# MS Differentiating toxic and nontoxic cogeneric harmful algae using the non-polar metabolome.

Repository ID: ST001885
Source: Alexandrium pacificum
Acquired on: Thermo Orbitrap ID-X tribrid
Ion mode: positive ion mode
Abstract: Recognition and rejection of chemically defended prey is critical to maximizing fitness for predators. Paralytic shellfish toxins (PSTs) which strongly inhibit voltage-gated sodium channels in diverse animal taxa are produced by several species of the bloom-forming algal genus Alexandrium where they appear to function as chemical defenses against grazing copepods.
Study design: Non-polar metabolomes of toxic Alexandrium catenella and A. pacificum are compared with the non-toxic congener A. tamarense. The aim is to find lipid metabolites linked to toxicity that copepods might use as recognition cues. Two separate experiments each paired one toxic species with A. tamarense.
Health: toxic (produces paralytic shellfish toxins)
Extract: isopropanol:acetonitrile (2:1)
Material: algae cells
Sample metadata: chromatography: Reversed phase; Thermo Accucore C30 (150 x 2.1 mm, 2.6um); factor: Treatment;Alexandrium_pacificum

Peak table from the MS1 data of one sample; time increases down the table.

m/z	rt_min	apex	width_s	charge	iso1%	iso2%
495.441	4.72	5.6e5	4	1	38	-
603.421	4.72	4.5e5	4	1	37	-
1054.653	4.73	2.3e6	7	1	71	23
987.904	4.74	1.2e6	3	1	62	23
689.586	4.74	7.4e5	4	1	47	-
624.463	4.74	5.1e5	3	1	29	-
475.460	4.75	2.1e6	6	1	31	5
780.575	4.75	1.8e6	5	1	42	11
602.481	4.75	9.1e5	5	1	46	-
647.539	4.75	6.5e5	4	1	36	-
1123.909	4.76	5.3e5	4	1	90	26
571.472	4.77	4.5e5	2	-	-	-
927.931	4.77	4.3e5	4	1	75	-
993.053	4.78	2.4e6	4	1	71	23
880.666	4.78	2.2e6	4	1	61	18
1007.069	4.78	1.1e6	3	1	47	18
568.614	4.78	6.7e5	5	1	35	-
1117.985	4.79	2.0e6	3	1	71	33
526.567	4.79	2.0e6	6	1	32	11
1041.953	4.79	1.8e6	3	1	65	31
634.541	4.79	1.6e6	4	1	33	10
497.515	4.79	1.5e6	6	1	43	-
1275.972	4.79	1.4e6	3	1	88	34
1063.935	4.79	1.2e6	4	1	81	32
665.514	4.79	1.2e6	3	1	44	14
1139.967	4.79	8.8e5	4	1	92	32
511.531	4.79	6.7e5	5	1	48	-
716.583	4.79	5.8e5	6	1	62	-
806.591	4.80	3.2e6	4	1	49	12
688.551	4.80	2.0e6	5	1	51	11
843.755	4.80	1.6e6	6	1	60	20
589.483	4.80	1.6e6	4	1	47	10
1199.940	4.80	1.3e6	4	1	102	36
571.472	4.80	9.9e5	3	1	44	-
693.506	4.80	7.9e5	5	1	53	-
772.594	4.80	6.8e5	4	1	50	-
647.503	4.80	5.2e5	3	1	41	-
337.274	4.80	5.1e5	4	1	28	-
173.449	4.80	4.3e5	9	-	-	-
627.439	4.80	3.8e5	6	1	44	-
789.564	4.80	3.7e5	4	-	-	-
703.470	4.81	5.2e5	6	1	43	-
313.274	4.81	4.2e5	6	1	30	-
709.552	4.81	3.8e5	4	1	38	-
931.964	4.82	1.0e6	3	1	71	18
721.646	4.82	6.1e5	6	1	60	22
679.452	4.82	4.3e5	6	-	-	-
618.509	4.82	6.9e5	6	1	47	-
1344.987	4.82	5.1e5	3	1	104	53
1203.029	4.82	4.6e5	4	1	100	32
914.651	4.82	3.8e5	8	-	-	-
580.614	4.84	3.2e6	4	1	36	8
1141.940	4.84	2.0e6	4	1	72	37
1225.956	4.84	1.0e6	4	1	85	36
524.551	4.84	9.5e5	5	1	28	-
1268.956	4.84	6.4e5	3	1	68	34
792.606	4.84	4.3e5	5	1	60	-
641.523	4.84	4.1e5	6	1	53	-
791.549	4.84	3.8e5	6	1	52	-
1342.927	4.85	3.3e6	3	1	88	40
707.491	4.85	1.4e6	5	-	-	-
615.498	4.85	9.8e5	5	1	57	-
1294.971	4.85	9.3e5	4	1	93	67
501.475	4.85	4.1e5	4	-	-	-
721.507	4.85	3.9e5	5	-	-	-
1427.021	4.86	3.5e6	4	1	101	51
736.543	4.86	3.2e6	5	1	59	13
1370.958	4.86	2.3e6	3	1	84	43
660.556	4.86	1.4e6	5	1	61	14
1299.927	4.86	1.0e6	3	1	71	29
1251.971	4.86	1.0e6	3	1	63	39
597.488	4.86	6.7e5	4	1	40	-
722.528	4.86	6.2e5	4	1	52	-
1102.849	4.86	5.4e5	4	1	87	-
685.436	4.87	1.9e6	6	1	48	12
705.468	4.87	5.4e5	3	1	54	-
173.448	4.87	5.2e5	6	-	-	-
808.630	4.88	1.5e6	4	1	43	23
934.677	4.88	4.5e5	3	1	52	-
813.585	4.88	4.4e5	4	1	45	-
1018.770	4.88	4.0e5	5	1	65	-
391.284	4.89	1.0e6	2	-	-	-
1004.755	4.89	4.5e5	5	1	70	-
992.698	4.89	3.8e5	6	1	60	-
763.527	4.91	1.0e6	4	1	60	-
786.603	4.91	7.2e5	5	1	75	20
631.549	4.91	4.9e5	2	1	29	-
737.512	4.91	4.8e5	5	1	50	-
969.622	4.91	4.3e5	8	-	-	-
1031.774	4.92	4.9e5	8	-	-	-
540.499	4.92	4.8e5	5	1	27	-
614.514	4.92	4.1e5	16	-	-	-
587.478	4.93	4.4e5	4	1	42	-
560.467	4.93	2.5e6	6	1	37	8
565.423	4.93	1.6e6	5	1	42	8
732.556	4.93	1.4e6	5	1	54	14
749.677	4.93	7.7e5	6	1	51	13
287.201	4.94	1.8e6	6	1	23	-
1030.771	4.94	7.0e5	8	-	-	-
588.520	4.94	6.8e5	4	1	38	-
960.692	4.94	6.1e5	7	1	60	-
1044.786	4.94	5.2e5	9	1	77	29
593.475	4.94	5.1e5	4	1	39	-
988.724	4.94	4.1e5	8	1	74	28
644.525	4.95	1.0e6	6	1	60	10
1068.786	4.95	6.7e5	6	1	74	26
964.666	4.95	5.6e5	15	1	67	37
1012.724	4.95	5.2e5	5	1	60	23
778.559	4.95	4.6e5	5	1	41	-
1054.771	4.96	8.5e5	4	1	78	25
984.692	4.96	7.8e5	5	1	81	24
587.465	4.97	2.1e6	4	1	50	7
547.472	4.97	5.3e5	4	1	33	-
670.541	4.98	4.9e5	6	1	48	-
1151.940	4.98	4.7e5	4	1	84	35
479.494	5.00	3.4e6	6	1	31	-
580.614	5.00	1.5e6	5	1	41	9
479.392	5.00	5.5e5	17	-	-	-
661.480	5.01	2.9e6	5	1	47	10
566.598	5.01	2.3e6	6	1	45	8
806.591	5.01	1.8e6	4	1	50	12
804.575	5.01	8.2e5	4	1	62	-
524.551	5.01	4.3e5	4	1	37	-
786.646	5.01	3.9e5	5	1	50	-
687.496	5.02	3.3e6	5	1	50	12
710.572	5.02	1.9e6	5	1	52	14
684.556	5.02	1.6e6	8	1	48	11
666.640	5.03	1.6e6	5	1	45	10
737.512	5.05	4.5e5	4	1	41	-
733.560	5.06	6.1e5	6	-	-	-
944.719	5.06	4.6e5	7	1	57	20
706.635	5.07	1.5e6	5	1	45	13
630.546	5.08	2.5e6	7	1	41	-
692.619	5.08	2.1e6	4	1	46	12
650.572	5.08	1.1e6	4	1	39	11
615.498	5.08	1.0e6	4	-	-	-
644.561	5.08	9.9e5	7	1	38	11
622.541	5.08	7.5e5	4	1	40	-
705.468	5.08	4.5e5	6	1	42	-
587.478	5.08	3.8e5	7	1	34	-
660.556	5.09	2.3e6	5	1	42	-
1251.971	5.09	1.3e6	4	1	93	38
597.488	5.09	5.8e5	4	1	43	-
313.274	5.09	5.2e5	5	1	21	-
653.454	5.09	4.4e5	5	1	57	-
696.650	5.11	4.6e5	4	1	53	-
774.601	5.11	3.9e5	6	1	47	-
663.496	5.15	1.6e6	6	1	44	9
1006.770	5.15	1.4e6	4	1	66	28
620.682	5.15	8.7e5	6	1	57	14
1020.786	5.15	8.7e5	4	1	66	24
964.724	5.15	8.5e5	4	1	66	24
936.692	5.15	8.5e5	5	1	63	18
686.572	5.15	6.2e5	6	-	-	-
684.203	5.16	3.1e6	4	1	41	27
735.661	5.16	1.8e6	6	1	55	12
607.549	5.16	5.6e5	8	-	-	-
800.617	5.16	4.3e5	6	1	58	12
717.618	5.17	1.4e6	5	1	51	15
703.602	5.17	2.3e6	5	1	39	7
784.588	5.18	2.7e6	4	1	56	12
616.497	5.18	2.2e6	4	1	38	7
606.546	5.18	1.4e6	9	-	-	-
661.555	5.18	1.4e6	6	1	46	11
583.470	5.18	7.7e5	7	1	39	-
812.619	5.18	6.5e5	4	1	55	19
761.677	5.19	2.9e6	6	1	58	15
789.543	5.19	8.0e5	4	1	68	20
729.618	5.19	7.7e5	5	1	45	11
693.578	5.19	7.6e5	4	1	42	-
743.633	5.19	6.4e5	4	1	37	-
582.509	5.19	4.9e5	7	1	38	-
1030.770	5.19	4.2e5	5	-	-	-
642.513	5.20	6.6e5	7	1	44	-
587.465	5.20	5.5e5	4	1	29	-
994.713	5.20	5.0e5	12	-	-	-
687.571	5.21	4.7e5	5	1	40	-
741.575	5.22	1.1e6	5	1	51	15
991.663	5.22	6.2e5	4	1	59	27
625.643	5.22	4.6e5	2	-	-	-
721.664	5.22	4.3e5	4	-	-	-
1056.786	5.23	2.2e6	5	1	95	29
1014.739	5.23	1.7e6	4	1	66	25
1070.802	5.23	1.6e6	4	1	82	26
629.523	5.23	1.3e6	5	1	30	-
652.599	5.23	8.4e5	6	1	39	-
694.646	5.23	5.8e5	4	1	48	-
882.624	5.23	4.2e5	6	1	68	-
763.693	5.23	4.1e5	5	1	55	-
624.640	5.24	2.2e6	4	1	39	8
582.593	5.24	9.0e5	4	1	50	-
986.708	5.25	2.5e6	5	1	73	22
1068.669	5.25	9.5e5	5	1	72	22
543.438	5.25	4.2e5	3	1	35	-
638.656	5.26	1.6e6	6	1	42	15
607.541	5.26	1.6e6	6	-	-	-
567.438	5.26	1.3e6	10	1	42	11
293.248	5.26	5.5e5	4	1	22	-
1080.786	5.26	5.4e5	6	1	88	33
1038.739	5.26	3.9e5	4	1	63	-
